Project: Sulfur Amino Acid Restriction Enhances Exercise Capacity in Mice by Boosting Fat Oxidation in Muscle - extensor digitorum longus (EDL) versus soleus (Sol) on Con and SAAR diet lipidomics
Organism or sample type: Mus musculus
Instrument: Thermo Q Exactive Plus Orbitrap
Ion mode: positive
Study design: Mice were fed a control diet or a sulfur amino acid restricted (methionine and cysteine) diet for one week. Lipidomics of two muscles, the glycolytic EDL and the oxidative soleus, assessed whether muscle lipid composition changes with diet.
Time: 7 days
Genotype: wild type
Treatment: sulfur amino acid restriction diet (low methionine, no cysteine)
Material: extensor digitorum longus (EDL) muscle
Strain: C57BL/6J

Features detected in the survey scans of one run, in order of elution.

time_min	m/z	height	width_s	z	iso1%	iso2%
13.54	790.557	5.7e5	17	1	50	-
13.54	435.394	3.9e5	11	1	35	-
13.54	664.490	3.4e5	10	1	36	-
13.54	564.429	2.8e5	11	1	47	-
13.54	779.664	2.3e5	7	-	-	-
13.56	489.441	1.2e6	11	1	37	-
13.56	733.193	5.4e5	11	1	45	-
13.56	412.318	5.2e5	14	1	34	-
13.56	743.542	4.5e5	11	2	73	-
13.56	849.668	4.4e5	13	1	61	-
13.56	731.928	4.3e5	11	-	-	-
13.56	620.633	2.4e5	11	-	-	-
13.58	731.920	5.3e5	14	1	48	-
13.58	790.606	4.9e5	13	1	41	-
13.58	649.402	3.4e5	11	1	46	-
13.58	858.503	2.4e5	7	1	46	-
13.61	750.505	9.0e5	10	1	44	15
13.61	840.550	7.6e5	11	1	38	-
13.61	770.509	7.2e5	17	1	46	14
13.61	739.573	3.8e5	13	1	42	-
13.61	902.566	2.7e5	10	1	74	-
13.63	816.551	3.9e5	10	-	-	-
13.63	642.317	3.3e5	7	-	-	-
13.63	720.498	2.7e5	10	1	51	-
13.63	981.858	2.2e5	11	1	82	-
13.65	649.303	1.1e6	7	1	23	-
13.65	445.367	3.9e5	18	-	-	-
13.65	423.361	3.3e5	14	-	-	-
13.65	491.392	2.7e5	11	-	-	-
13.65	790.703	2.5e5	11	-	-	-
13.65	692.334	2.2e5	6	-	-	-
13.65	659.344	2.1e5	6	-	-	-
13.67	654.258	1.8e6	7	1	33	-
13.67	822.600	1.1e6	8	1	56	13
13.67	699.639	7.9e5	8	1	52	-
13.67	360.323	3.7e5	8	-	-	-
13.67	647.503	3.5e5	8	1	50	-
13.67	790.729	3.5e5	8	-	-	-
13.67	478.389	3.0e5	11	1	37	-
13.67	663.453	2.5e5	35	1	52	-
13.67	425.377	2.2e5	15	-	-	-
13.67	414.269	2.0e5	7	-	-	-
13.70	385.346	5.4e5	6	1	30	-
13.70	713.655	4.9e5	6	1	54	-
13.70	423.419	4.9e5	11	1	34	-
13.70	905.637	2.5e5	6	1	42	-
13.70	747.600	2.5e5	6	-	-	-
13.70	762.599	2.4e5	6	-	-	-
13.72	764.522	1.9e6	7	1	48	16
13.72	694.459	1.1e6	7	1	56	-
13.72	690.506	9.9e5	8	1	40	-
13.74	844.526	7.6e5	7	1	52	-
13.74	864.621	4.9e5	8	-	-	-
13.74	690.542	3.8e5	7	1	50	-
13.77	963.905	1.6e6	26	-	-	-
13.77	817.557	6.7e5	15	2	76	-
13.79	806.834	1.3e6	7	-	-	-
13.79	923.685	8.9e5	11	1	61	-
13.79	806.897	2.2e5	11	-	-	-
13.81	879.658	4.3e5	8	1	75	-
13.81	806.234	2.3e5	11	-	-	-
13.84	805.851	1.1e6	8	-	-	-
13.84	759.242	4.9e5	7	1	57	-
13.84	757.903	4.4e5	17	-	-	-
13.84	808.767	2.2e5	14	-	-	-
13.84	893.672	2.1e5	17	-	-	-
13.86	783.264	4.4e5	12	1	59	-
13.88	806.308	2.8e5	17	-	-	-
13.91	805.834	1.3e6	17	-	-	-
13.91	840.543	9.9e5	11	-	-	-
13.91	762.582	6.2e5	15	-	-	-
13.91	794.061	5.4e5	12	-	-	-
13.91	776.524	5.2e5	12	1	55	-
13.91	831.558	3.3e5	12	-	-	-
13.91	815.575	3.1e5	8	-	-	-
13.91	758.902	2.5e5	11	3	159	-
13.93	964.909	1.1e6	19	1	37	-
13.93	807.312	7.3e5	4	1	46	-
13.93	781.871	6.0e5	11	1	50	-
13.93	814.571	3.5e5	10	-	-	-
13.93	820.524	2.6e5	8	-	-	-
13.93	806.066	2.6e5	11	-	-	-
13.95	865.623	2.4e5	10	-	-	-
13.95	840.618	2.4e5	8	-	-	-
13.95	766.574	2.2e5	6	-	-	-
13.98	693.686	7.0e5	11	1	47	-
13.98	369.351	4.2e5	12	1	29	-
13.98	906.599	3.1e5	6	-	-	-
13.98	796.526	3.0e5	6	-	-	-
13.98	437.435	2.9e5	30	-	-	-
13.98	538.555	2.0e5	10	-	-	-
14.00	814.536	1.5e6	11	1	67	16
14.00	792.554	1.5e6	10	1	56	-
14.00	383.330	3.8e5	8	1	29	40
14.00	744.552	3.0e5	10	-	-	-
14.02	768.552	4.6e5	11	-	-	-
14.02	623.479	3.8e5	7	-	-	-
14.04	512.431	8.1e5	10	1	33	-
14.04	447.346	4.8e5	12	1	37	-
14.04	809.307	3.0e5	10	1	48	-
14.04	425.362	2.3e5	7	-	-	-
14.04	666.639	2.1e5	10	1	47	-
14.04	383.351	2.0e5	10	-	-	-
14.07	694.459	7.7e5	11	1	52	-
14.07	807.851	5.0e5	11	1	61	-
14.07	866.637	3.7e5	10	1	63	-
14.07	763.848	3.2e5	11	1	51	-
14.07	717.562	2.3e5	12	-	-	-
14.07	925.699	2.1e5	19	1	69	-
14.09	623.503	1.3e6	11	1	47	10
14.09	882.599	9.6e5	10	1	57	17
14.09	677.432	5.9e5	10	1	53	-
14.09	642.317	5.9e5	10	1	39	-
14.09	851.625	2.5e5	8	1	39	-
14.09	446.362	2.3e5	10	1	47	-
14.09	696.649	2.2e5	14	-	-	-
14.11	753.587	9.5e5	12	1	50	13
14.11	397.367	6.9e5	8	1	25	-
14.11	718.575	6.0e5	11	1	48	-
14.11	881.638	5.4e5	11	1	76	-
14.11	722.512	4.6e5	8	1	49	-
14.11	809.328	3.8e5	8	1	47	-
14.11	846.541	2.6e5	11	1	50	-
14.11	765.205	2.5e5	10	1	45	-
14.11	762.504	2.2e5	8	-	-	-
14.11	659.343	2.2e5	7	-	-	-
14.14	458.102	5.5e5	8	1	26	-
14.14	746.511	3.5e5	10	-	-	-
14.16	759.717	2.7e5	24	-	-	-
14.16	482.362	2.3e5	10	1	45	-
14.16	735.214	2.2e5	7	-	-	-
14.18	864.553	6.8e5	11	1	60	21
14.18	733.935	4.4e5	7	1	47	-
14.18	851.685	2.9e5	10	1	57	-
14.18	870.600	2.7e5	10	1	55	-
14.18	792.620	2.7e5	11	1	45	-
14.18	819.571	2.1e5	17	-	-	-
14.23	649.519	6.4e5	11	1	50	14
14.23	724.529	2.7e5	10	1	41	-
14.23	665.582	2.2e5	11	-	-	-
14.25	858.600	1.1e6	11	1	60	17
14.25	634.540	6.0e5	7	1	31	-
14.25	907.652	5.0e5	8	1	56	23
14.25	608.525	4.3e5	8	1	30	-
14.25	622.540	4.1e5	8	1	40	-
14.25	735.201	3.3e5	11	-	-	-
14.25	863.626	3.1e5	10	1	38	-
14.25	759.672	3.1e5	17	-	-	-
14.25	552.462	2.9e5	7	1	40	-
14.25	557.417	2.5e5	8	1	38	-
14.25	730.655	2.3e5	10	-	-	-
14.25	580.493	2.1e5	7	1	36	-
14.25	818.734	2.1e5	15	1	71	-
14.28	812.555	1.5e6	8	1	51	13
14.28	631.446	6.6e5	8	1	45	15
14.28	731.686	2.0e5	7	-	-	-
14.30	429.372	7.1e5	25	-	-	-
14.30	788.520	5.0e5	10	1	41	-
14.30	674.511	3.7e5	11	1	49	-
14.32	757.622	4.7e5	13	1	58	-
14.34	862.534	2.5e5	11	1	66	-
14.37	759.922	1.0e6	10	1	51	11
14.37	761.257	1.0e6	11	1	45	12
14.37	877.700	6.6e5	11	1	42	-
14.39	744.592	1.0e6	11	1	46	12
14.39	771.573	9.4e5	10	2	83	-
14.39	733.622	9.2e5	11	-	-	-
14.39	798.540	7.8e5	13	1	51	-
14.39	586.438	7.3e5	11	1	39	-
14.39	847.688	2.3e5	13	1	54	-
14.39	773.077	2.0e5	8	-	-	-
14.41	759.909	6.9e5	14	1	75	18
14.41	846.599	5.1e5	13	1	48	-
14.41	760.907	3.2e5	11	3	145	-
14.41	783.068	3.0e5	7	-	-	-
14.44	692.522	5.8e5	10	1	48	-
14.44	795.597	2.7e5	13	-	-	-
14.44	864.569	2.2e5	10	-	-	-
14.46	818.637	5.8e5	14	1	52	-
14.48	816.553	1.7e6	11	1	55	-
14.48	768.589	1.3e6	17	1	47	-
14.48	607.391	5.7e5	12	1	50	-
14.48	728.603	5.6e5	11	1	52	-
14.48	650.644	4.7e5	14	1	55	-
14.48	561.560	3.9e5	12	1	45	-
14.48	800.519	2.8e5	11	-	-	-
14.48	526.389	2.7e5	8	-	-	-
14.48	430.375	2.4e5	26	-	-	-
14.48	693.686	2.4e5	12	-	-	-
14.48	277.179	2.2e5	39	-	-	-
14.51	818.606	1.5e6	12	1	61	15
14.51	658.596	8.4e5	18	-	-	-
14.51	552.404	8.1e5	10	1	43	-
14.51	865.642	6.3e5	11	1	54	-
14.51	814.571	5.9e5	10	1	40	-
14.51	665.596	5.6e5	33	-	-	-
14.51	541.422	3.6e5	7	1	43	-
14.51	385.273	3.3e5	11	-	-	-
14.51	618.545	3.3e5	10	-	-	-
14.51	783.636	3.0e5	10	1	61	-
